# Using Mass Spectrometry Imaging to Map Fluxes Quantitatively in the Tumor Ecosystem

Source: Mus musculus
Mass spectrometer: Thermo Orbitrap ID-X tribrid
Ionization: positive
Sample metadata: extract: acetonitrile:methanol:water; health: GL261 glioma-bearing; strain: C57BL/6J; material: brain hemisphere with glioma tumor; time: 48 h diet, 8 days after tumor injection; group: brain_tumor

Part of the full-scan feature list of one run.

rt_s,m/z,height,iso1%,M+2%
537,83.060,1.3e4,-,-
537,93.045,1.1e4,-,-
537,353.003,1.0e4,-,-
537,100.076,6.0e3,-,-
537,371.014,4.1e3,-,-
537,126.066,3.5e3,-,-
537,133.063,3.1e3,-,-
537,127.086,2.8e3,-,-
539,640.046,5.0e4,18,-
539,130.159,1.6e4,-,-
539,266.966,1.4e4,-,-
539,177.974,1.1e4,-,-
539,114.091,1.0e4,-,-
539,662.027,7.2e3,-,-
539,205.155,7.1e3,-,-
539,252.073,5.9e3,-,-
539,106.052,5.0e3,-,-
539,139.050,4.7e3,-,-
539,159.113,3.3e3,-,-
539,213.073,3.0e3,-,-
541,121.966,1.5e4,-,-
541,816.010,9.3e3,-,-
541,442.930,9.0e3,-,-
541,132.077,8.5e3,-,-
543,340.019,1.1e4,-,-
543,104.115,5.4e3,-,-
543,104.118,3.4e3,-,-
543,104.092,3.0e3,-,-
545,173.477,3.0e4,-,-
545,88.076,1.0e4,-,-
545,612.812,7.9e3,-,-
545,104.115,6.2e3,-,-
545,104.096,5.8e3,-,-
545,104.124,3.3e3,-,-
545,104.425,3.2e3,-,-
547,105.104,3.1e4,-,-
547,173.478,2.8e4,-,-
547,83.060,1.5e4,-,-
547,105.045,1.3e4,-,-
547,112.050,1.1e4,-,-
547,87.044,1.0e4,-,-
547,598.068,8.7e3,-,-
547,134.117,5.1e3,-,-
547,405.009,5.1e3,-,-
547,74.060,2.9e3,-,-
549,104.133,7.1e3,-,-
549,104.080,6.8e3,-,-
549,89.060,5.5e3,-,-
549,104.121,5.4e3,-,-
549,107.060,4.5e3,-,-
550,86.096,6.5e3,-,-
550,792.747,6.1e3,-,-
550,170.092,3.3e3,-,-
552,523.998,2.3e4,-,-
552,393.907,1.1e4,-,-
552,614.773,7.7e3,-,-
552,692.931,5.1e3,-,-
552,111.055,4.8e3,-,-
552,118.065,3.9e3,-,-
554,81.045,5.9e4,-,-
554,341.003,3.0e4,-,-
554,131.118,1.5e4,-,-
554,138.091,1.4e4,-,-
554,104.037,1.3e4,-,-
554,126.102,1.2e4,-,-
554,83.060,1.0e4,-,-
554,121.086,9.6e3,-,-
554,123.100,5.9e3,-,-
554,89.060,5.7e3,-,-
554,516.967,4.4e3,-,-
556,110.071,2.5e4,-,-
556,114.091,1.3e4,-,-
556,121.966,1.1e4,-,-
556,93.045,8.9e3,-,-
556,770.765,8.6e3,-,-
556,103.075,6.0e3,-,-
556,86.096,4.7e3,-,-
556,893.096,4.0e3,-,-
556,199.956,2.2e3,-,-
558,212.092,4.2e4,-,-
558,99.055,5.7e3,-,-
558,137.046,3.2e3,-,-
560,105.045,1.5e4,-,-
560,164.128,9.5e3,-,-
560,158.154,7.4e3,-,-
560,714.810,4.4e3,-,-
560,88.233,2.0e3,-,-
562,81.045,6.3e4,-,-
562,98.984,3.9e4,-,-
562,109.076,1.7e4,-,-
562,95.060,6.9e3,-,-
562,89.060,6.8e3,-,-
562,132.102,6.3e3,-,-
562,265.112,6.1e3,-,-
562,100.112,5.6e3,-,-
562,72.081,4.5e3,-,-
562,198.149,3.0e3,-,-
562,232.929,2.5e3,-,-
564,126.103,1.9e4,-,-
564,80.049,1.6e4,-,-
